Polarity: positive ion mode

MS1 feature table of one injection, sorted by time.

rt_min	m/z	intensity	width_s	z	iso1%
4.66	185.935	1.2e1	20	-	-
4.66	109.976	1.2e1	36	-	-
4.66	155.976	9.1e0	8	-	-
4.68	100.964	1.5e1	18	-	-
4.69	184.935	1.3e1	11	-	-
4.69	124.967	1.0e1	4	-	-
4.69	159.978	1.0e1	12	-	-
4.69	185.930	8.2e0	8	-	-
4.71	153.967	1.1e1	15	-	-
4.71	126.976	9.1e0	14	-	-
4.71	100.960	9.1e0	8	-	-
4.73	224.001	7.1e0	8	-	-
4.76	272.877	8.1e0	6	-	-
4.76	110.958	7.1e0	10	-	-
4.78	297.093	1.3e1	9	-	-
4.80	171.154	6.1e0	10	-	-
4.81	300.875	1.2e1	9	-	-
4.81	270.888	1.1e1	12	-	-
4.83	119.966	1.6e1	14	-	-
4.83	177.061	1.4e1	7	-	-
4.83	223.996	8.1e0	8	-	-
4.83	118.964	7.1e0	5	-	-
4.83	149.031	4.1e0	17	-	-
4.85	141.994	1.1e1	6	-	-
4.86	126.973	1.4e1	13	-	-
4.88	124.964	1.0e1	9	-	-
4.88	128.041	8.1e0	9	-	-
4.88	111.977	7.9e0	7	-	-
4.90	179.002	1.6e1	23	-	-
4.91	223.071	9.6e0	16	-	-
4.91	155.984	8.1e0	8	-	-
4.97	103.970	6.3e0	19	-	-
4.97	109.972	6.1e0	6	-	-
4.98	232.983	1.3e1	9	-	-
4.98	102.963	5.1e0	11	-	-
5.02	149.947	8.1e0	5	-	-
5.03	382.868	8.1e0	8	-	-
5.05	114.970	1.8e1	13	-	-
5.05	189.936	1.2e1	13	-	-
5.05	158.011	1.1e1	14	-	-
5.07	183.938	8.1e0	9	-	-
5.07	177.067	7.1e0	14	-	-
5.08	118.971	7.1e0	7	-	-
5.10	142.996	1.7e1	21	-	-
5.12	119.967	1.3e1	19	-	-
5.14	171.159	8.1e0	16	-	-
5.15	183.933	1.2e1	6	-	-
5.15	153.970	1.1e1	11	-	-
5.15	133.939	5.1e0	8	-	-
5.17	181.932	9.1e0	10	-	-
5.17	245.894	6.1e0	6	-	-
5.20	178.999	1.6e1	10	-	-
5.20	103.966	8.1e0	7	-	-
5.20	109.516	6.1e0	10	-	-
5.20	106.913	6.1e0	14	-	-
5.22	116.974	1.2e1	12	-	-
5.22	156.976	1.1e1	6	-	-
5.22	281.070	1.0e1	11	-	-
5.22	207.071	6.6e0	9	-	-
5.22	211.440	6.1e0	6	-	-
5.24	158.008	1.4e1	9	-	-
5.24	126.978	1.1e1	15	-	-
5.25	189.932	8.1e0	12	-	-
5.27	112.519	6.1e0	7	-	-
5.29	100.963	1.9e1	9	-	-
5.29	124.965	1.1e1	22	-	-
5.29	298.099	7.8e0	9	-	-
5.29	155.020	5.2e0	7	-	-
5.31	267.912	1.6e1	12	-	-
5.31	110.955	6.6e0	13	-	-
5.32	185.939	2.0e1	9	-	-
5.32	179.080	1.0e1	6	-	-
5.32	159.972	1.0e1	8	-	-
5.32	383.861	6.1e0	9	-	-
5.34	130.975	1.7e1	12	-	-
5.34	184.937	1.3e1	23	-	-
5.34	158.014	1.3e1	11	-	-
5.34	133.933	7.4e0	10	-	-
5.34	102.016	4.6e0	8	-	-
5.36	102.512	1.5e1	6	-	-
5.36	184.931	1.1e1	8	-	-
5.36	110.983	8.1e0	12	-	-
5.36	188.990	4.7e0	14	-	-
5.37	153.965	1.1e1	10	-	-
5.39	130.070	9.4e0	6	-	-
5.39	153.130	6.1e0	6	-	-
5.41	103.965	1.1e1	9	-	-
5.42	236.173	5.8e0	12	-	-
5.44	155.980	8.1e0	10	-	-
5.46	181.934	1.2e1	14	-	-
5.48	155.976	1.0e1	7	-	-
5.48	189.939	9.1e0	9	-	-
5.48	108.912	4.1e0	6	-	-
5.49	119.963	1.6e1	11	-	-
5.49	108.521	1.4e1	6	-	-
5.51	211.436	9.1e0	15	-	-
5.51	100.980	7.0e0	8	-	-
5.53	149.940	1.8e1	6	-	-
5.53	179.078	7.1e0	6	-	-
5.53	176.968	3.0e0	10	-	-
5.54	179.002	1.9e1	27	-	-
5.54	185.996	1.4e1	16	-	-
5.54	103.970	1.0e1	23	-	-
5.54	146.961	4.1e0	8	-	-
5.61	327.841	6.1e0	15	-	-
5.63	153.964	1.3e1	6	-	-
5.63	111.980	9.1e0	18	-	-
5.66	223.998	8.1e0	8	-	-
5.66	245.899	6.1e0	4	-	-
5.68	181.935	1.4e1	4	-	-
5.68	100.961	1.4e1	6	-	-
5.68	183.931	6.3e0	14	-	-
5.70	179.004	1.5e1	8	-	-
5.70	110.984	1.2e1	13	-	-
5.70	153.134	9.1e0	22	-	-
5.70	149.033	7.1e0	4	-	-
5.71	119.964	1.7e1	11	-	-
5.71	267.914	1.2e1	13	-	-
5.71	298.871	1.2e1	9	-	-
5.71	109.519	7.1e0	8	-	-
5.73	178.998	1.6e1	10	-	-
5.73	185.992	1.5e1	15	-	-
5.73	102.961	8.1e0	7	-	-
5.73	100.218	4.1e0	6	-	-
5.75	153.967	1.1e1	4	-	-
5.76	110.961	5.1e0	8	-	-
5.76	221.098	5.1e0	12	-	-
5.76	171.154	5.1e0	13	-	-
5.78	185.939	1.5e1	10	-	-
5.78	211.443	7.4e0	11	-	-
5.78	100.288	4.1e0	5	-	-
5.80	149.940	9.1e0	11	-	-
5.82	126.974	1.3e1	23	-	-
5.82	391.310	6.1e0	8	-	-
5.82	254.881	5.1e0	8	-	-
5.83	179.000	1.6e1	4	-	-
5.83	102.513	1.2e1	14	-	-
5.83	133.937	1.1e1	7	-	-
5.83	255.866	5.1e0	10	-	-
5.85	267.916	8.6e0	7	-	-
5.85	103.968	7.1e0	7	-	-
5.87	183.977	6.1e0	10	-	-
5.88	187.936	1.9e1	14	-	-
5.88	161.982	8.1e0	9	-	-
5.90	100.963	1.9e1	7	-	-
5.90	116.967	1.1e1	9	-	-
5.90	297.879	5.1e0	14	-	-
5.92	100.359	5.1e0	8	-	-
5.95	159.974	9.1e0	11	-	-
5.97	155.975	9.1e0	7	-	-
5.97	189.937	8.1e0	16	-	-
5.97	180.006	5.4e0	11	-	-
5.99	298.866	1.5e1	10	-	-
5.99	109.974	1.5e1	20	-	-
5.99	110.982	1.0e1	8	-	-
5.99	223.999	7.1e0	12	-	-
5.99	380.845	6.1e0	6	-	-
5.99	100.272	4.1e0	6	-	-
5.99	405.758	4.1e0	9	-	-
6.00	119.964	1.9e1	20	-	-
6.00	409.012	1.0e1	8	-	-
6.00	146.966	9.9e0	12	-	-
6.00	176.970	7.1e0	12	-	-
6.02	152.985	3.0e0	6	-	-
6.04	108.967	1.7e1	16	-	-
6.04	183.931	9.6e0	9	-	-
6.04	257.858	5.1e0	11	-	-
6.07	459.148	2.0e1	5	-	-
6.07	297.095	1.5e1	12	-	-
6.07	302.872	1.1e1	10	-	-
6.07	189.932	1.0e1	9	-	-
6.07	101.104	7.4e0	6	-	-
6.07	161.978	7.1e0	6	-	-
6.07	196.004	5.1e0	6	-	-
6.07	261.857	3.0e0	8	-	-
6.09	297.102	1.4e1	8	-	-
6.09	128.040	7.1e0	31	-	-
6.12	201.018	4.1e0	13	-	-
6.14	236.953	8.1e0	8	-	-
6.16	189.939	8.1e0	10	-	-
6.17	102.510	9.1e0	7	-	-
6.17	296.880	8.7e0	13	-	-
6.17	102.970	5.1e0	8	-	-
6.19	108.971	1.7e1	11	-	-
6.19	183.935	1.1e1	9	-	-
6.19	103.966	9.1e0	7	-	-
6.19	101.430	4.1e0	6	-	-
6.21	116.977	1.2e1	9	-	-
6.21	119.967	1.2e1	8	-	-
6.21	100.322	3.0e0	7	-	-
6.22	180.002	4.1e0	4	-	-
6.24	109.972	1.6e1	18	-	-
6.24	117.940	1.5e1	7	-	-
6.24	267.911	1.3e1	7	-	-
6.24	156.975	8.1e0	5	-	-
6.26	260.893	7.1e0	6	-	-
6.27	291.908	1.1e1	5	-	-
6.29	184.934	1.9e1	9	-	-
6.31	100.963	1.8e1	18	-	-
6.31	111.525	9.1e0	11	-	-
6.33	108.523	1.3e1	13	-	-
6.33	153.972	1.1e1	18	-	-
6.34	142.975	1.3e1	16	-	-
6.34	108.520	1.1e1	16	-	-
6.36	158.011	1.5e1	9	-	-
6.36	304.869	1.2e1	9	-	-
6.36	250.880	1.0e1	9	-	-
6.36	253.871	4.5e0	9	-	-
6.38	147.949	1.9e1	8	-	-
6.38	313.924	1.0e1	9	-	-
6.38	133.939	8.1e0	31	-	-
6.38	103.967	8.1e0	8	-	-
6.38	112.525	4.1e0	10	-	-
6.39	153.968	1.2e1	9	-	-
6.39	111.976	8.9e0	11	-	-
6.39	202.440	4.1e0	11	-	-
6.41	178.997	1.8e1	15	-	-
6.41	161.105	1.8e1	4	-	-
6.41	109.975	1.7e1	27	-	-
6.41	102.513	1.6e1	15	-	-
6.41	100.322	4.1e0	9	-	-
6.43	184.936	1.6e1	7	-	-
6.43	183.934	1.3e1	9	-	-
6.43	109.521	5.1e0	14	-	-
6.43	151.983	5.1e0	7	-	-
6.43	549.707	4.1e0	8	-	-
6.43	100.116	3.1e0	17	-	-
6.44	181.937	1.7e1	9	-	-
6.44	116.977	1.4e1	12	-	-
6.44	108.911	7.1e0	9	-	-
6.48	100.430	7.1e0	8	-	-
6.50	243.897	1.9e1	9	-	-
6.50	159.974	1.1e1	11	-	-
6.50	102.016	1.0e1	18	-	-
6.50	291.905	8.1e0	10	-	-
6.53	208.953	6.1e0	12	-	-
6.53	101.100	5.1e0	13	-	-
6.55	223.997	9.1e0	7	-	-
6.56	133.934	7.1e0	10	-	-
6.56	404.749	4.1e0	11	-	-
6.58	189.936	1.3e1	6	-	-
6.61	185.994	9.8e0	9	-	-
6.61	106.912	5.1e0	12	-	-
6.63	298.874	1.2e1	7	-	-
6.63	102.511	1.2e1	6	-	-
6.63	153.133	9.1e0	10	-	-
6.63	106.915	7.1e0	11	-	-
6.63	195.925	5.1e0	9	-	-
6.65	181.938	1.8e1	18	-	-
6.65	124.969	1.5e1	10	-	-
6.65	391.303	1.0e1	13	-	-
6.67	256.864	9.1e0	7	-	-
6.68	184.936	1.4e1	8	-	-
6.70	146.961	5.1e0	9	-	-
6.70	291.841	4.1e0	8	-	-
6.72	178.998	1.8e1	7	-	-
6.72	189.940	1.6e1	10	-	-
6.72	159.970	1.2e1	26	-	-
6.72	260.898	7.1e0	6	-	-
6.72	179.078	5.1e0	5	-	-
6.73	135.976	1.9e1	6	-	-
6.73	304.864	1.2e1	5	-	-
6.73	313.924	1.0e1	10	-	-
6.73	109.517	7.1e0	10	-	-
6.73	128.039	5.1e0	9	-	-
6.73	263.908	5.1e0	5	-	-
6.75	100.966	1.7e1	23	-	-
6.75	243.897	1.2e1	4	-	-
6.75	241.898	1.1e1	9	-	-
6.77	281.070	1.1e1	10	-	-
6.77	102.515	8.1e0	7	-	-
6.77	293.908	6.1e0	8	-	-
6.78	156.975	1.5e1	10	-	-
6.80	116.984	7.7e0	7	-	-
6.82	181.934	1.6e1	29	-	-
6.82	111.979	8.1e0	12	-	-
6.82	161.975	7.1e0	16	-	-
6.82	165.993	6.1e0	5	-	-
6.84	124.968	1.3e1	5	-	-
6.84	298.872	1.1e1	10	-	-
6.84	146.966	6.1e0	5	-	-
6.84	106.909	5.1e0	5	-	-
6.85	267.917	8.1e0	8	-	-
6.85	382.849	4.1e0	8	-	-
6.85	100.939	4.1e0	8	-	-
6.87	133.941	7.1e0	10	-	-
6.87	202.934	3.0e0	15	-	-
6.89	185.992	1.0e1	10	-	-
6.90	117.939	1.2e1	26	-	-
6.90	155.978	1.1e1	10	-	-
6.90	244.904	7.1e0	13	-	-
6.92	149.942	1.6e1	14	-	-
6.95	110.984	1.1e1	6	-	-
6.95	111.972	8.1e0	11	-	-
6.95	286.913	3.0e0	10	-	-
6.97	114.967	1.9e1	9	-	-
6.97	118.966	8.6e0	11	-	-
6.97	177.064	3.0e0	9	-	-
6.99	153.971	1.1e1	18	-	-
6.99	298.865	1.0e1	8	-	-
6.99	146.962	7.1e0	15	-	-
6.99	102.975	7.1e0	6	-	-
6.99	171.160	6.1e0	8	-	-
6.99	615.278	6.1e0	5	-	-
7.01	135.980	1.6e1	9	-	-
7.01	100.969	1.6e1	7	-	-
7.01	252.868	7.1e0	6	-	-
7.01	556.697	3.0e0	5	-	-
7.02	156.972	1.4e1	8	-	-
7.04	184.935	1.8e1	18	-	-
7.04	179.079	7.1e0	10	-	-
7.04	100.673	6.1e0	6	-	-
7.06	441.777	8.1e0	7	-	-
7.06	262.896	5.1e0	11	-	-
7.07	297.097	1.7e1	8	-	-
7.07	116.973	1.5e1	8	-	-
7.07	103.968	1.2e1	33	-	-
7.07	161.982	5.1e0	6	-	-
7.09	183.933	1.4e1	9	-	-
7.09	281.066	9.2e0	12	-	-
7.11	102.511	1.6e1	24	-	-
7.11	119.967	1.4e1	8	-	-
7.11	124.967	1.2e1	13	-	-
7.11	165.994	8.8e0	8	-	-
7.11	146.967	5.1e0	7	-	-
7.12	241.900	1.2e1	11	-	-
7.12	185.993	1.2e1	25	-	-
7.12	391.309	8.6e0	8	-	-
7.12	156.975	7.1e0	8	-	-
7.14	300.875	1.0e1	7	-	-
7.14	109.519	6.1e0	20	-	-
7.16	302.867	1.0e1	10	-	-
7.16	284.930	4.1e0	4	-	-
7.18	135.975	1.7e1	9	-	-
7.18	179.002	1.7e1	30	-	-
7.18	118.971	1.2e1	8	-	-
7.18	101.104	7.1e0	11	-	-
7.19	181.938	1.7e1	8	-	-
7.21	155.010	9.8e0	8	-	-
7.21	183.971	6.3e0	9	-	-
7.21	308.887	5.1e0	7	-	-
7.23	158.008	1.7e1	12	-	-
7.23	304.865	1.5e1	9	-	-
7.23	144.973	1.1e1	11	-	-
7.23	244.899	8.1e0	5	-	-
7.23	174.969	6.1e0	9	-	-
7.24	126.974	1.5e1	18	-	-
7.26	158.014	1.5e1	11	-	-
7.26	124.964	1.3e1	13	-	-
7.26	443.785	6.1e0	10	-	-
7.28	142.969	1.2e1	13	-	-
7.28	102.014	9.5e0	15	-	-
7.28	133.942	8.2e0	13	-	-
7.29	159.979	1.3e1	18	-	-
7.31	183.935	1.3e1	10	-	-
7.31	161.980	8.1e0	9	-	-
7.31	189.932	8.1e0	8	-	-
7.33	102.511	1.5e1	13	-	-
7.33	101.078	8.1e0	12	-	-
7.33	131.985	5.1e0	10	-	-
7.35	108.521	1.5e1	14	-	-
7.35	293.898	7.1e0	15	-	-
7.35	100.319	6.1e0	6	-	-
7.38	119.965	1.8e1	67	-	-
7.38	116.977	1.8e1	12	-	-
7.38	155.982	1.1e1	8	-	-
7.40	391.307	1.3e1	14	-	-
7.40	260.900	1.2e1	7	-	-
7.40	179.082	6.1e0	8	-	-
7.40	254.908	5.1e0	7	-	-
7.41	110.985	1.4e1	10	-	-
7.41	291.898	1.0e1	5	-	-
7.43	181.934	1.9e1	10	-	-
7.43	301.867	8.1e0	12	-	-
7.43	256.867	8.1e0	11	-	-
7.43	236.951	7.7e0	13	-	-
7.46	184.933	1.8e1	14	-	-
7.46	153.970	1.5e1	8	-	-
7.46	298.869	1.0e1	11	-	-
7.46	108.912	6.1e0	9	-	-
7.48	260.907	7.1e0	7	-	-
7.50	223.993	7.1e0	11	-	-
7.52	149.942	1.7e1	11	-	-
7.52	158.014	1.3e1	7	-	-
7.52	124.969	1.2e1	24	-	-
7.53	236.954	9.1e0	8	-	-
7.58	100.963	1.6e1	7	-	-
7.58	245.895	1.5e1	18	-	-
7.58	126.971	1.0e1	7	-	-
7.58	195.926	6.1e0	17	-	-
7.58	106.524	5.1e0	9	-	-
7.60	119.962	1.2e1	6	-	-
7.60	185.996	1.1e1	8	-	-
7.60	225.884	4.1e0	6	-	-
7.65	304.872	1.6e1	9	-	-
7.65	179.003	1.6e1	11	-	-
7.65	250.875	1.2e1	18	-	-
7.65	391.310	1.1e1	6	-	-
7.67	153.132	1.2e1	4	-	-
7.67	102.015	7.1e0	11	-	-
